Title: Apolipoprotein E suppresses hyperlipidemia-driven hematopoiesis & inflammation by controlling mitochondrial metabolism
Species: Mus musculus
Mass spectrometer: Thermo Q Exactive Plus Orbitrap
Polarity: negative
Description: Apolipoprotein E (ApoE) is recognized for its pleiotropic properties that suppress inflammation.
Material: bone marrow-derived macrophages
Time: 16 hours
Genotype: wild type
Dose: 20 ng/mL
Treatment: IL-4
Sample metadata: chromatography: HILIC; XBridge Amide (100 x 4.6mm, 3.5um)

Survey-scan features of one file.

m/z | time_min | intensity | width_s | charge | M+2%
243.900 | 0.11 | 6.8e5 | 7 | - | -
124.984 | 0.11 | 8.2e4 | 7 | - | -
132.900 | 0.14 | 9.1e5 | 20 | - | -
137.892 | 0.14 | 5.4e5 | 22 | - | -
245.895 | 0.14 | 2.2e5 | 7 | - | -
66.010 | 0.14 | 2.0e5 | 28 | - | -
216.881 | 0.14 | 1.1e5 | 11 | - | -
218.877 | 0.14 | 6.1e4 | 9 | - | -
158.939 | 0.20 | 1.3e6 | 172 | - | -
88.041 | 0.23 | 1.2e6 | 16 | - | -
158.912 | 0.23 | 9.5e4 | 18 | - | -
119.017 | 0.26 | 7.7e5 | 16 | - | -
159.939 | 0.34 | 1.4e5 | 155 | - | -
118.899 | 0.34 | 5.9e4 | 10 | - | -
88.041 | 0.43 | 1.2e6 | 9 | - | -
134.891 | 0.49 | 5.9e4 | 16 | - | -
136.899 | 0.49 | 5.4e4 | 29 | - | -
143.036 | 0.52 | 5.3e4 | 15 | - | -
119.017 | 0.54 | 7.9e5 | 9 | - | -
120.038 | 0.54 | 5.3e5 | 100 | - | -
60.020 | 0.60 | 6.1e4 | 31 | - | -
141.012 | 0.63 | 8.7e4 | 59 | - | -
88.041 | 0.69 | 1.3e6 | 36 | - | -
128.036 | 0.72 | 1.1e6 | 40 | - | -
119.017 | 0.72 | 8.2e5 | 21 | - | -
143.036 | 0.72 | 7.6e4 | 28 | - | -
156.945 | 0.75 | 6.7e4 | 129 | - | -
73.030 | 0.77 | 4.7e5 | 16 | - | -
69.010 | 0.80 | 7.0e5 | 26 | - | -
91.030 | 0.80 | 4.5e5 | 74 | - | -
130.957 | 0.83 | 5.0e5 | 38 | - | -
119.017 | 0.95 | 7.7e5 | 19 | - | -
125.900 | 1.06 | 6.7e4 | 29 | - | -
60.020 | 1.09 | 5.2e4 | 40 | - | -
88.041 | 1.15 | 1.2e6 | 9 | - | -
125.900 | 1.15 | 7.3e4 | 17 | - | -
73.030 | 1.21 | 4.8e5 | 19 | - | -
141.012 | 1.23 | 9.5e4 | 52 | - | -
119.031 | 1.23 | 8.7e4 | 52 | - | -
88.041 | 1.29 | 1.2e6 | 16 | - | -
130.957 | 1.38 | 5.3e5 | 10 | - | -
116.973 | 1.41 | 8.0e5 | 19 | - | -
143.036 | 1.41 | 9.1e4 | 40 | - | -
130.957 | 1.46 | 5.5e5 | 28 | - | -
73.030 | 1.46 | 4.2e5 | 5 | - | -
119.031 | 1.55 | 8.8e4 | 45 | - | -
118.927 | 1.55 | 6.5e4 | 174 | - | -
88.041 | 1.58 | 1.3e6 | 9 | - | -
142.020 | 1.58 | 5.8e5 | 38 | - | -
91.030 | 1.61 | 5.3e5 | 163 | - | -
124.999 | 1.61 | 5.8e4 | 140 | - | -
156.986 | 1.64 | 7.2e4 | 43 | - | -
73.030 | 1.69 | 4.7e5 | 31 | - | -
73.030 | 1.81 | 4.5e5 | 7 | - | -
158.911 | 1.81 | 1.0e5 | 52 | - | -
143.036 | 1.81 | 8.9e4 | 17 | - | -
69.010 | 1.84 | 9.0e5 | 302 | - | -
126.905 | 1.84 | 3.0e5 | 171 | - | -
73.030 | 1.93 | 4.8e5 | 29 | - | -
114.936 | 1.98 | 7.7e4 | 141 | - | -
88.041 | 2.01 | 1.2e6 | 17 | - | -
119.031 | 2.01 | 8.2e4 | 55 | - | -
60.020 | 2.01 | 5.6e4 | 17 | - | -
119.017 | 2.04 | 8.4e5 | 57 | - | -
130.957 | 2.04 | 6.1e5 | 17 | - | -
165.020 | 2.04 | 2.0e5 | 159 | - | -
125.900 | 2.07 | 1.0e5 | 55 | - | -
116.973 | 2.10 | 7.2e5 | 12 | - | -
119.031 | 2.10 | 9.9e4 | 23 | - | -
354.985 | 2.24 | 7.3e4 | 67 | - | -
321.006 | 2.24 | 5.1e4 | 85 | - | -
88.041 | 2.27 | 1.3e6 | 9 | - | -
277.007 | 2.27 | 1.2e6 | 73 | 1 | 65
243.028 | 2.27 | 4.2e5 | 97 | 1 | -
281.001 | 2.27 | 1.3e5 | 112 | - | -
243.046 | 2.27 | 9.9e4 | 47 | - | -
327.068 | 2.27 | 9.1e4 | 23 | - | -
351.112 | 2.27 | 7.6e4 | 23 | - | -
116.973 | 2.30 | 8.0e5 | 78 | 1 | -
215.015 | 2.30 | 7.1e5 | 31 | 1 | 36
319.008 | 2.30 | 1.5e5 | 90 | - | -
128.036 | 2.33 | 1.3e6 | 109 | - | -
190.971 | 2.33 | 2.9e5 | 50 | - | -
192.968 | 2.33 | 2.2e5 | 21 | - | -
125.900 | 2.33 | 1.3e5 | 40 | - | -
140.842 | 2.33 | 5.3e4 | 38 | - | -
313.052 | 2.33 | 5.2e4 | 26 | - | -
271.041 | 2.36 | 1.1e5 | 83 | - | -
273.057 | 2.36 | 7.4e4 | 76 | - | -
181.054 | 2.36 | 5.2e4 | 12 | - | -
120.038 | 2.39 | 5.1e5 | 55 | - | -
123.902 | 2.39 | 3.1e5 | 119 | - | -
141.192 | 2.39 | 8.7e4 | 28 | - | -
277.096 | 2.39 | 8.6e4 | 31 | - | -
398.105 | 2.39 | 7.6e4 | 26 | 1 | 40
299.006 | 2.39 | 5.6e4 | 40 | - | -
157.196 | 2.39 | 5.4e4 | 30 | - | -
140.844 | 2.39 | 5.3e4 | 26 | - | -
236.953 | 2.42 | 4.0e5 | 109 | - | -
218.007 | 2.42 | 7.1e4 | 28 | - | -
119.017 | 2.45 | 8.6e5 | 22 | - | -
173.004 | 2.45 | 8.6e5 | 133 | 1 | -
154.037 | 2.45 | 1.7e5 | 16 | - | -
252.979 | 2.45 | 1.6e5 | 85 | - | -
141.011 | 2.45 | 1.1e5 | 83 | - | -
237.953 | 2.45 | 7.1e4 | 35 | - | -
283.029 | 2.45 | 6.6e4 | 22 | - | -
60.020 | 2.45 | 5.4e4 | 22 | - | -
130.957 | 2.47 | 5.3e5 | 24 | - | -
88.041 | 2.50 | 1.2e6 | 15 | - | -
250.982 | 2.50 | 3.8e5 | 95 | - | -
288.909 | 2.50 | 9.8e4 | 150 | - | -
259.041 | 2.50 | 6.2e4 | 90 | - | -
208.935 | 2.53 | 1.3e6 | 155 | - | -
175.002 | 2.53 | 3.2e5 | 111 | - | -
286.912 | 2.53 | 2.3e5 | 143 | - | -
158.912 | 2.53 | 9.4e4 | 17 | - | -
119.031 | 2.53 | 9.1e4 | 51 | - | -
328.959 | 2.53 | 6.0e4 | 40 | - | -
142.020 | 2.56 | 6.8e5 | 74 | - | -
210.932 | 2.56 | 4.9e5 | 159 | - | -
141.013 | 2.56 | 9.7e4 | 36 | - | -
300.068 | 2.56 | 6.8e4 | 57 | - | -
498.931 | 2.68 | 1.3e6 | 9 | 1 | 4
398.937 | 2.70 | 1.5e5 | 9 | - | -
489.278 | 2.70 | 8.6e4 | 14 | 1 | -
348.941 | 2.70 | 7.1e4 | 9 | - | -
359.997 | 2.70 | 5.8e4 | 10 | - | -
525.942 | 2.70 | 5.4e4 | 10 | - | -
298.943 | 2.76 | 2.9e5 | 10 | - | -
507.054 | 2.76 | 1.5e5 | 10 | - | -
612.958 | 2.76 | 9.8e4 | 9 | - | -
119.032 | 2.76 | 7.6e4 | 22 | - | -
512.961 | 2.79 | 6.3e5 | 10 | 1 | -
284.114 | 2.79 | 1.5e5 | 14 | 1 | -
468.971 | 2.79 | 8.8e4 | 9 | - | -
462.964 | 2.82 | 5.8e4 | 7 | - | -
244.908 | 2.82 | 5.7e4 | 9 | - | -
368.978 | 2.85 | 8.7e5 | 10 | - | -
226.995 | 2.85 | 7.6e5 | 14 | 1 | -
194.906 | 2.85 | 5.4e5 | 171 | - | -
100.946 | 2.85 | 4.3e5 | 8 | - | -
117.929 | 2.85 | 3.7e5 | 188 | - | -
349.243 | 2.85 | 2.4e5 | 8 | 1 | -
465.305 | 2.85 | 1.8e5 | 8 | - | -
335.227 | 2.85 | 1.1e5 | 8 | - | -
654.114 | 2.85 | 6.6e4 | 7 | - | -
225.016 | 2.85 | 6.4e4 | 8 | - | -
156.986 | 2.85 | 6.1e4 | 38 | - | -
154.948 | 2.85 | 5.1e4 | 34 | - | -
307.195 | 2.88 | 1.3e6 | 8 | 1 | -
270.135 | 2.88 | 9.8e5 | 8 | 1 | -
321.211 | 2.88 | 9.0e5 | 8 | 1 | -
268.983 | 2.88 | 8.3e5 | 10 | - | -
323.190 | 2.88 | 7.8e5 | 8 | 1 | -
330.035 | 2.88 | 7.4e5 | 8 | 1 | 58
337.206 | 2.88 | 7.0e5 | 8 | 1 | -
421.227 | 2.88 | 5.5e5 | 10 | 1 | -
148.953 | 2.88 | 5.1e5 | 12 | - | -
351.222 | 2.88 | 4.2e5 | 10 | 1 | 27
381.233 | 2.88 | 3.8e5 | 10 | 1 | -
243.124 | 2.88 | 3.8e5 | 10 | - | -
314.125 | 2.88 | 3.5e5 | 18 | - | -
395.248 | 2.88 | 3.5e5 | 8 | 1 | -
473.283 | 2.88 | 3.2e5 | 10 | 1 | -
362.970 | 2.88 | 1.7e5 | 8 | - | -
291.091 | 2.88 | 1.6e5 | 10 | - | -
114.934 | 2.88 | 1.4e5 | 189 | - | -
105.990 | 2.88 | 1.3e5 | 13 | - | -
343.177 | 2.88 | 9.4e4 | 7 | - | -
637.310 | 2.88 | 7.5e4 | 8 | - | -
134.889 | 2.88 | 6.6e4 | 10 | - | -
141.025 | 2.88 | 5.2e4 | 27 | - | -
309.175 | 2.90 | 1.2e6 | 8 | 1 | -
256.119 | 2.90 | 9.6e5 | 12 | 1 | -
367.217 | 2.90 | 3.7e5 | 8 | - | -
439.274 | 2.90 | 1.8e5 | 8 | - | -
155.144 | 2.90 | 1.6e5 | 17 | - | -
507.186 | 2.90 | 1.1e5 | 7 | - | -
141.012 | 2.90 | 1.0e5 | 61 | - | -
272.120 | 2.90 | 8.6e4 | 10 | - | -
347.152 | 2.90 | 7.8e4 | 15 | - | -
645.134 | 2.90 | 5.9e4 | 7 | - | -
186.077 | 2.90 | 5.8e4 | 60 | - | -
404.220 | 2.90 | 5.6e4 | 7 | - | -
695.317 | 2.93 | 8.2e5 | 10 | 1 | -
867.526 | 2.93 | 8.0e5 | 10 | 1 | -
865.511 | 2.93 | 7.2e5 | 10 | 1 | -
314.078 | 2.93 | 6.3e5 | 13 | - | -
353.201 | 2.93 | 5.8e5 | 10 | 1 | -
241.057 | 2.93 | 5.6e5 | 10 | - | -
315.076 | 2.93 | 4.6e5 | 13 | - | -
250.145 | 2.93 | 4.5e5 | 10 | - | -
869.540 | 2.93 | 3.6e5 | 10 | 1 | 25
841.511 | 2.93 | 3.5e5 | 8 | 1 | -
843.526 | 2.93 | 3.0e5 | 8 | 1 | -
91.022 | 2.93 | 2.5e5 | 13 | - | -
425.259 | 2.93 | 2.4e5 | 10 | - | -
465.290 | 2.93 | 2.3e5 | 10 | - | -
411.243 | 2.93 | 2.2e5 | 10 | - | -
